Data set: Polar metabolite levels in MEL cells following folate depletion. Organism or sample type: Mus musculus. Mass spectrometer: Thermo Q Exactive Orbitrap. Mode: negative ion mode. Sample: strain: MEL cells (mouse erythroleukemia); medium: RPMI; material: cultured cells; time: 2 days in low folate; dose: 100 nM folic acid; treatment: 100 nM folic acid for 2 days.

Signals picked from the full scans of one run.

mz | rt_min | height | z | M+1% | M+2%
118.023 | 8.35 | 4.0e4 | - | - | -
158.083 | 8.35 | 3.9e4 | - | - | -
109.041 | 8.35 | 3.0e4 | - | - | -
355.053 | 8.39 | 5.5e5 | 1 | 9 | -
267.026 | 8.39 | 5.3e5 | - | - | -
437.072 | 8.39 | 5.2e5 | - | - | -
232.984 | 8.39 | 4.4e5 | - | - | -
409.044 | 8.39 | 2.9e5 | - | - | -
243.028 | 8.39 | 2.5e5 | - | - | -
116.983 | 8.39 | 2.5e5 | - | - | -
379.017 | 8.39 | 2.1e5 | - | - | -
128.983 | 8.39 | 2.0e5 | - | - | -
257.042 | 8.39 | 1.8e5 | - | - | -
205.000 | 8.39 | 1.7e5 | - | - | -
195.051 | 8.39 | 1.5e5 | - | - | -
78.959 | 8.39 | 1.5e5 | - | - | -
385.019 | 8.39 | 1.4e5 | - | - | -
406.045 | 8.39 | 1.1e5 | - | - | -
421.040 | 8.39 | 1.0e5 | - | - | -
342.078 | 8.39 | 1.0e5 | - | - | -
202.073 | 8.39 | 9.3e4 | - | - | -
399.043 | 8.39 | 8.8e4 | - | - | -
245.115 | 8.39 | 8.0e4 | - | - | -
363.022 | 8.39 | 7.7e4 | - | - | -
408.048 | 8.39 | 7.2e4 | - | - | -
244.999 | 8.39 | 5.9e4 | - | - | -
449.070 | 8.39 | 5.9e4 | - | - | -
149.046 | 8.39 | 5.1e4 | - | - | -
187.062 | 8.39 | 5.1e4 | - | - | -
78.958 | 8.39 | 4.2e4 | - | - | -
513.077 | 8.41 | 4.4e4 | - | - | -
357.069 | 8.43 | 4.7e5 | - | - | -
103.004 | 8.43 | 4.2e5 | - | - | -
572.083 | 8.43 | 4.0e5 | 1 | 23 | -
96.978 | 8.43 | 2.9e5 | - | - | -
435.056 | 8.43 | 2.8e5 | - | - | -
664.121 | 8.43 | 2.4e5 | - | - | -
457.053 | 8.43 | 2.3e5 | - | - | -
363.039 | 8.43 | 2.2e5 | - | - | -
339.075 | 8.43 | 2.2e5 | - | - | -
337.059 | 8.43 | 2.1e5 | - | - | -
285.537 | 8.43 | 1.8e5 | - | - | -
423.011 | 8.43 | 1.2e5 | - | - | -
331.556 | 8.43 | 1.1e5 | - | - | -
383.065 | 8.43 | 1.1e5 | - | - | -
464.065 | 8.43 | 1.1e5 | - | - | -
426.072 | 8.43 | 9.0e4 | - | - | -
389.067 | 8.43 | 8.3e4 | - | - | -
381.050 | 8.43 | 8.2e4 | - | - | -
207.015 | 8.43 | 7.5e4 | - | - | -
190.008 | 8.43 | 7.4e4 | - | - | -
362.055 | 8.43 | 5.8e4 | - | - | -
283.000 | 8.43 | 5.4e4 | - | - | -
212.990 | 8.43 | 5.3e4 | - | - | -
127.898 | 8.43 | 5.3e4 | - | - | -
364.070 | 8.43 | 5.1e4 | - | - | -
388.102 | 8.43 | 4.8e4 | - | - | -
258.026 | 8.43 | 3.6e4 | - | - | -
307.049 | 8.46 | 5.7e5 | - | - | -
334.048 | 8.46 | 5.7e5 | - | - | -
353.054 | 8.46 | 5.6e5 | - | - | -
308.068 | 8.46 | 3.5e5 | - | - | -
181.072 | 8.46 | 3.0e5 | - | - | -
350.055 | 8.46 | 2.2e5 | - | - | -
162.023 | 8.46 | 2.0e5 | - | - | -
157.012 | 8.46 | 1.7e5 | - | - | -
352.058 | 8.46 | 1.3e5 | - | - | -
125.901 | 8.46 | 1.1e5 | - | - | -
370.091 | 8.46 | 1.1e5 | - | - | -
274.037 | 8.46 | 7.9e4 | - | - | -
352.071 | 8.50 | 2.4e5 | - | - | -
309.047 | 8.50 | 2.4e5 | - | - | -
239.004 | 8.50 | 2.1e5 | - | - | -
84.046 | 8.50 | 1.4e5 | - | - | -
334.993 | 8.50 | 7.9e4 | - | - | -
156.031 | 8.50 | 6.5e4 | - | - | -
78.919 | 8.50 | 4.3e4 | - | - | -
166.976 | 8.54 | 4.8e5 | - | - | -
200.021 | 8.54 | 3.6e5 | - | - | -
444.083 | 8.54 | 3.0e5 | - | - | -
334.060 | 8.54 | 1.5e5 | - | - | -
136.892 | 8.54 | 1.4e5 | - | - | -
303.003 | 8.54 | 1.3e5 | - | - | -
235.997 | 8.54 | 6.3e4 | - | - | -
134.895 | 8.58 | 3.9e5 | - | - | -
227.112 | 8.58 | 2.1e5 | - | - | -
74.962 | 8.58 | 2.0e5 | - | - | -
408.061 | 8.58 | 1.4e5 | - | - | -
245.126 | 8.58 | 1.1e5 | - | - | -
100.971 | 8.58 | 9.3e4 | - | - | -
288.032 | 8.62 | 4.1e5 | - | - | -
330.920 | 8.62 | 4.1e5 | - | - | -
226.885 | 8.62 | 2.1e5 | - | - | -
175.014 | 8.62 | 2.0e5 | - | - | -
152.884 | 8.62 | 2.0e5 | - | - | -
174.830 | 8.62 | 1.9e5 | - | - | -
424.078 | 8.62 | 1.4e5 | - | - | -
253.024 | 8.62 | 1.1e5 | - | - | -
228.016 | 8.62 | 8.9e4 | - | - | -
217.048 | 8.62 | 6.8e4 | - | - | -
246.058 | 8.66 | 4.2e5 | - | - | -
252.942 | 8.66 | 3.6e5 | - | - | -
198.955 | 8.66 | 3.4e5 | - | - | -
263.089 | 8.66 | 2.9e5 | - | - | -
358.127 | 8.66 | 2.4e5 | - | - | -
372.972 | 8.66 | 2.3e5 | - | - | -
145.061 | 8.66 | 1.9e5 | - | - | -
150.887 | 8.66 | 1.9e5 | - | - | -
248.055 | 8.66 | 1.8e5 | - | - | -
290.029 | 8.66 | 1.7e5 | - | - | -
108.938 | 8.66 | 1.3e5 | - | - | -
209.935 | 8.66 | 1.0e5 | - | - | -
207.035 | 8.66 | 1.0e5 | - | - | -
146.867 | 8.69 | 4.4e5 | - | - | -
182.988 | 8.69 | 4.1e5 | - | - | -
98.974 | 8.69 | 3.0e5 | - | - | -
158.994 | 8.69 | 1.2e5 | - | - | -
210.932 | 8.73 | 4.8e5 | - | - | -
108.902 | 8.73 | 3.9e5 | - | - | -
286.913 | 8.73 | 3.6e5 | - | - | -
96.922 | 8.73 | 2.9e5 | - | - | -
130.958 | 8.73 | 2.8e5 | - | - | -
110.899 | 8.73 | 2.5e5 | - | - | -
207.015 | 8.73 | 2.4e5 | - | - | -
110.926 | 8.73 | 2.3e5 | - | - | -
293.998 | 8.73 | 2.2e5 | - | - | -
361.008 | 8.73 | 2.1e5 | - | - | -
282.034 | 8.73 | 1.8e5 | - | - | -
183.007 | 8.73 | 1.8e5 | - | - | -
198.984 | 8.73 | 1.3e5 | - | - | -
193.018 | 8.73 | 1.2e5 | - | - | -
172.830 | 8.77 | 5.4e5 | - | - | -
148.034 | 8.77 | 5.3e5 | - | - | -
216.994 | 8.77 | 4.8e5 | - | - | -
145.019 | 8.77 | 4.2e5 | - | - | -
242.008 | 8.77 | 4.1e5 | - | - | -
70.946 | 8.77 | 4.0e5 | - | - | -
152.996 | 8.77 | 3.2e5 | - | - | -
226.906 | 8.77 | 2.9e5 | - | - | -
196.986 | 8.77 | 2.8e5 | - | - | -
162.843 | 8.77 | 2.7e5 | - | - | -
168.013 | 8.77 | 2.3e5 | - | - | -
172.026 | 8.77 | 2.0e5 | - | - | -
164.840 | 8.77 | 2.0e5 | - | - | -
212.003 | 8.77 | 1.9e5 | - | - | -
128.901 | 8.77 | 1.9e5 | - | - | -
217.017 | 8.77 | 1.6e5 | - | - | -
130.999 | 8.77 | 1.6e5 | - | - | -
274.178 | 8.77 | 1.5e5 | - | - | -
208.003 | 8.77 | 1.5e5 | - | - | -
144.968 | 8.77 | 1.3e5 | - | - | -
144.957 | 8.77 | 1.3e5 | - | - | -
114.020 | 8.77 | 1.3e5 | - | - | -
275.053 | 8.77 | 1.3e5 | - | - | -
360.089 | 8.77 | 1.2e5 | - | - | -
208.047 | 8.77 | 1.1e5 | - | - | -
145.072 | 8.77 | 1.0e5 | - | - | -
254.939 | 8.77 | 9.6e4 | - | - | -
127.015 | 8.77 | 9.3e4 | - | - | -
247.005 | 8.81 | 4.5e5 | - | - | -
223.997 | 8.81 | 3.9e5 | - | - | -
155.066 | 8.81 | 3.5e5 | - | - | -
127.999 | 8.81 | 3.2e5 | - | - | -
126.904 | 8.81 | 2.9e5 | - | - | -
188.020 | 8.81 | 2.6e5 | - | - | -
124.988 | 8.81 | 2.1e5 | - | - | -
120.013 | 8.81 | 1.8e5 | - | - | -
154.999 | 8.81 | 1.7e5 | - | - | -
127.004 | 8.81 | 1.7e5 | - | - | -
142.051 | 8.81 | 1.6e5 | - | - | -
134.046 | 8.81 | 1.6e5 | - | - | -
74.940 | 8.81 | 1.6e5 | - | - | -
164.012 | 8.81 | 1.5e5 | - | - | -
138.020 | 8.81 | 1.2e5 | - | - | -
116.983 | 8.81 | 1.1e5 | - | - | -
371.085 | 8.81 | 1.1e5 | - | - | -
144.067 | 8.81 | 1.1e5 | - | - | -
91.745 | 8.81 | 8.2e4 | - | - | -
100.971 | 8.81 | 7.7e4 | - | - | -
366.110 | 8.84 | 4.7e5 | - | - | -
166.028 | 8.84 | 3.9e5 | - | - | -
162.839 | 8.84 | 3.2e5 | - | - | -
347.076 | 8.84 | 3.0e5 | - | - | -
227.089 | 8.84 | 3.0e5 | - | - | -
96.967 | 8.84 | 2.1e5 | - | - | -
99.970 | 8.84 | 1.4e5 | - | - | -
112.999 | 8.84 | 1.3e5 | - | - | -
122.025 | 8.84 | 1.3e5 | - | - | -
134.865 | 8.88 | 5.6e5 | - | - | -
439.150 | 8.88 | 4.9e5 | - | - | -
549.176 | 8.88 | 4.0e5 | - | - | -
211.987 | 8.88 | 3.8e5 | - | - | -
350.032 | 8.88 | 3.6e5 | - | - | -
199.805 | 8.88 | 3.4e5 | - | - | -
323.080 | 8.88 | 3.3e5 | - | - | -
274.982 | 8.88 | 2.9e5 | - | - | -
136.864 | 8.88 | 2.6e5 | - | - | -
116.036 | 8.88 | 2.5e5 | - | - | -
352.029 | 8.88 | 2.3e5 | - | - | -
129.056 | 8.88 | 2.2e5 | - | - | -
227.111 | 8.88 | 2.2e5 | - | - | -
160.842 | 8.88 | 2.1e5 | - | - | -
82.954 | 8.88 | 2.1e5 | - | - | -
551.173 | 8.88 | 1.8e5 | - | - | -
210.991 | 8.88 | 1.7e5 | - | - | -
162.071 | 8.88 | 1.6e5 | - | - | -
168.025 | 8.88 | 1.3e5 | - | - | -
195.811 | 8.92 | 5.5e5 | - | - | -
254.698 | 8.92 | 4.7e5 | - | - | -
327.058 | 8.92 | 1.5e5 | - | - | -
256.237 | 8.92 | 1.5e5 | - | - | -
74.962 | 8.92 | 1.5e5 | - | - | -
484.101 | 8.92 | 1.0e5 | - | - | -
393.536 | 8.92 | 8.8e4 | - | - | -
156.968 | 8.92 | 6.9e4 | - | - | -
316.118 | 8.96 | 5.7e5 | - | - | -
226.049 | 8.96 | 4.5e5 | - | - | -
766.115 | 8.96 | 4.1e5 | - | - | -
110.025 | 8.96 | 4.1e5 | - | - | -
428.111 | 8.96 | 3.5e5 | - | - | -
448.124 | 8.96 | 2.9e5 | - | - | -
378.086 | 8.96 | 2.8e5 | - | - | -
468.106 | 8.96 | 2.4e5 | - | - | -
331.556 | 8.96 | 2.3e5 | 2 | 33 | -
100.004 | 8.96 | 1.9e5 | - | - | -
241.073 | 8.96 | 1.9e5 | - | - | -
78.959 | 8.96 | 1.8e5 | - | - | -
228.966 | 8.96 | 1.6e5 | - | - | -
230.020 | 8.96 | 1.4e5 | - | - | -
227.202 | 8.96 | 1.4e5 | - | - | -
411.166 | 8.96 | 1.3e5 | - | - | -
331.073 | 8.96 | 1.3e5 | - | - | -
124.041 | 8.96 | 1.2e5 | - | - | -
145.051 | 8.96 | 1.1e5 | - | - | -
346.128 | 8.96 | 1.0e5 | - | - | -
102.056 | 8.96 | 1.0e5 | - | - | -
513.200 | 8.96 | 9.0e4 | - | - | -
116.973 | 8.96 | 8.4e4 | - | - | -
511.103 | 8.96 | 5.8e4 | 2 | 62 | -
127.015 | 8.96 | 5.1e4 | - | - | -
506.212 | 8.96 | 4.0e4 | - | - | -
436.160 | 8.99 | 4.9e5 | - | - | -
328.118 | 8.99 | 4.3e5 | - | - | -
192.989 | 8.99 | 4.1e5 | - | - | -
396.097 | 8.99 | 3.5e5 | - | - | -
430.114 | 8.99 | 3.2e5 | - | - | -
394.081 | 8.99 | 2.9e5 | - | - | -
387.155 | 8.99 | 2.3e5 | - | - | -
170.044 | 8.99 | 2.0e5 | - | - | -
125.001 | 8.99 | 1.9e5 | - | - | -
157.124 | 8.99 | 1.6e5 | - | - | -
352.094 | 8.99 | 1.5e5 | - | - | -
386.123 | 8.99 | 1.4e5 | - | - | -
447.140 | 8.99 | 1.3e5 | - | - | -
143.108 | 8.99 | 1.2e5 | - | - | -
466.135 | 8.99 | 1.2e5 | - | - | -
302.102 | 8.99 | 1.2e5 | - | - | -
355.053 | 8.99 | 1.0e5 | - | - | -
381.544 | 8.99 | 9.9e4 | - | - | -
131.048 | 8.99 | 9.6e4 | - | - | -
115.077 | 8.99 | 7.5e4 | - | - | -
91.022 | 8.99 | 6.0e4 | - | - | -
254.016 | 9.03 | 5.7e5 | - | - | -
103.999 | 9.03 | 2.9e5 | - | - | -
357.069 | 9.03 | 2.6e5 | - | - | -
391.066 | 9.03 | 2.3e5 | - | - | -
188.010 | 9.03 | 1.6e5 | - | - | -
115.040 | 9.03 | 1.2e5 | - | - | -
383.102 | 9.03 | 1.2e5 | - | - | -
304.068 | 9.03 | 8.1e4 | - | - | -
361.060 | 9.03 | 6.6e4 | - | - | -
112.041 | 9.03 | 6.6e4 | - | - | -
118.970 | 9.03 | 5.2e4 | - | - | -
187.098 | 9.03 | 4.8e4 | - | - | -
166.055 | 9.07 | 4.0e5 | - | - | -
321.047 | 9.07 | 3.2e5 | - | - | -
92.048 | 9.07 | 3.1e5 | - | - | -
243.028 | 9.07 | 3.0e5 | - | - | -
365.054 | 9.07 | 1.9e5 | - | - | -
248.024 | 9.07 | 1.7e5 | - | - | -
236.005 | 9.07 | 1.5e5 | - | - | -
268.104 | 9.07 | 1.5e5 | - | - | -
125.900 | 9.07 | 1.3e5 | - | - | -
403.030 | 9.07 | 1.3e5 | - | - | -
242.008 | 9.07 | 1.1e5 | - | - | -
171.067 | 9.07 | 9.9e4 | - | - | -
199.171 | 9.07 | 9.5e4 | - | - | -
227.109 | 9.07 | 9.4e4 | - | - | -
382.036 | 9.07 | 8.0e4 | - | - | -
157.087 | 9.07 | 7.2e4 | - | - | -
377.090 | 9.07 | 7.1e4 | - | - | -
198.955 | 9.07 | 6.2e4 | - | - | -
147.036 | 9.07 | 5.8e4 | - | - | -
376.071 | 9.07 | 5.5e4 | - | - | -
204.020 | 9.07 | 5.1e4 | - | - | -
347.027 | 9.11 | 4.6e5 | - | - | -
114.056 | 9.11 | 3.1e5 | - | - | -
337.042 | 9.11 | 2.8e5 | - | - | -
346.562 | 9.11 | 2.4e5 | - | - | -
90.028 | 9.11 | 2.2e5 | - | - | -
380.049 | 9.11 | 1.9e5 | - | - | -
219.176 | 9.11 | 1.8e5 | - | - | -
398.059 | 9.11 | 1.4e5 | - | - | -
95.014 | 9.11 | 1.3e5 | - | - | -
205.053 | 9.11 | 1.2e5 | - | - | -
131.024 | 9.11 | 1.2e5 | - | - | -
114.028 | 9.11 | 1.1e5 | - | - | -
208.047 | 9.11 | 9.6e4 | - | - | -
129.024 | 9.11 | 9.2e4 | - | - | -
215.115 | 9.11 | 8.2e4 | - | - | -
307.061 | 9.11 | 8.0e4 | - | - | -
113.992 | 9.11 | 7.5e4 | - | - | -
372.973 | 9.11 | 7.5e4 | - | - | -
559.135 | 9.11 | 7.0e4 | - | - | -
164.057 | 9.11 | 5.3e4 | - | - | -
131.035 | 9.15 | 4.3e5 | - | - | -
90.972 | 9.15 | 2.9e5 | - | - | -
396.085 | 9.15 | 2.6e5 | - | - | -
135.971 | 9.15 | 2.1e5 | - | - | -
153.017 | 9.15 | 2.0e5 | - | - | -
229.003 | 9.15 | 1.4e5 | - | - | -
241.218 | 9.15 | 1.0e5 | - | - | -
475.058 | 9.15 | 1.0e5 | - | - | -
250.040 | 9.15 | 9.8e4 | - | - | -
368.039 | 9.15 | 9.5e4 | - | - | -
169.099 | 9.15 | 8.8e4 | - | - | -
146.046 | 9.15 | 7.5e4 | - | - | -
381.033 | 9.18 | 5.3e5 | - | - | -
318.078 | 9.18 | 3.7e5 | - | - | -
141.017 | 9.18 | 3.1e5 | - | - | -
409.045 | 9.18 | 3.0e5 | - | - | -
359.121 | 9.18 | 2.7e5 | - | - | -
149.046 | 9.18 | 2.6e5 | - | - | -
172.958 | 9.18 | 2.6e5 | - | - | -
116.960 | 9.18 | 2.1e5 | - | - | -
408.061 | 9.18 | 2.0e5 | - | - | -
353.074 | 9.18 | 1.7e5 | - | - | -
144.976 | 9.18 | 1.7e5 | - | - | -
486.057 | 9.18 | 1.6e5 | - | - | -
390.038 | 9.18 | 1.5e5 | - | - | -
406.045 | 9.18 | 1.5e5 | - | - | -
231.099 | 9.18 | 1.1e5 | - | - | -
74.994 | 9.18 | 1.1e5 | - | - | -
282.066 | 9.18 | 1.0e5 | - | - | -
152.981 | 9.18 | 1.0e5 | - | - | -
125.025 | 9.18 | 1.0e5 | - | - | -
538.084 | 9.18 | 9.6e4 | - | - | -
94.993 | 9.18 | 9.3e4 | - | - | -
313.005 | 9.18 | 9.2e4 | - | - | -
152.036 | 9.18 | 8.1e4 | - | - | -
213.002 | 9.18 | 7.5e4 | - | - | -
166.023 | 9.18 | 6.8e4 | - | - | -
326.189 | 9.18 | 6.0e4 | - | - | -
87.045 | 9.18 | 5.8e4 | - | - | -
503.126 | 9.18 | 5.4e4 | - | - | -
363.075 | 9.22 | 4.6e5 | - | - | -
698.084 | 9.22 | 4.6e5 | - | - | -
390.050 | 9.22 | 2.9e5 | - | - | -
842.173 | 9.22 | 2.9e5 | - | - | -
576.033 | 9.22 | 2.3e5 | - | - | -
692.118 | 9.22 | 1.4e5 | - | - | -
144.031 | 9.22 | 1.0e5 | - | - | -
141.005 | 9.22 | 9.1e4 | - | - | -
408.048 | 9.22 | 8.9e4 | - | - | -
504.068 | 9.22 | 3.9e4 | - | - | -
167.044 | 9.26 | 5.7e5 | - | - | -
73.570 | 9.26 | 4.5e5 | - | - | -
121.041 | 9.26 | 4.1e5 | - | - | -
386.068 | 9.26 | 3.5e5 | - | - | -
96.978 | 9.26 | 3.5e5 | - | - | -
854.136 | 9.26 | 3.0e5 | - | - | -
73.569 | 9.26 | 3.0e5 | - | - | -
298.037 | 9.26 | 2.9e5 | - | - | -
325.126 | 9.26 | 2.8e5 | - | - | -
684.090 | 9.26 | 2.7e5 | - | - | -
76.970 | 9.30 | 4.1e5 | - | - | -
519.097 | 9.39 | 8.2e4 | - | - | -
501.218 | 9.39 | 4.8e4 | - | - | -
515.233 | 9.39 | 4.0e4 | 1 | 33 | -
517.142 | 9.47 | 2.5e4 | - | - | -
505.096 | 9.66 | 1.5e5 | - | - | -
506.054 | 9.66 | 4.4e4 | 1 | 23 | -
145.062 | 9.75 | 4.0e5 | - | - | -
98.967 | 9.83 | 4.3e5 | - | - | -
511.126 | 9.84 | 2.8e4 | - | - | -
174.041 | 9.86 | 4.1e5 | - | - | -
351.095 | 9.86 | 4.0e5 | - | - | -
95.962 | 9.86 | 3.3e5 | - | - | -
507.080 | 9.86 | 2.1e5 | - | - | -
512.179 | 9.88 | 4.3e4 | - | - | -
514.112 | 9.88 | 2.6e4 | - | - | -
344.049 | 9.90 | 4.9e5 | - | - | -
112.988 | 9.90 | 4.4e5 | - | - | -
167.036 | 9.90 | 2.8e5 | - | - | -
253.002 | 9.94 | 4.4e5 | - | - | -
202.004 | 9.94 | 3.7e5 | - | - | -
343.092 | 9.98 | 4.1e5 | - | - | -
443.106 | 9.98 | 2.3e5 | - | - | -
123.902 | 10.01 | 4.2e5 | - | - | -
161.010 | 10.01 | 3.8e5 | - | - | -
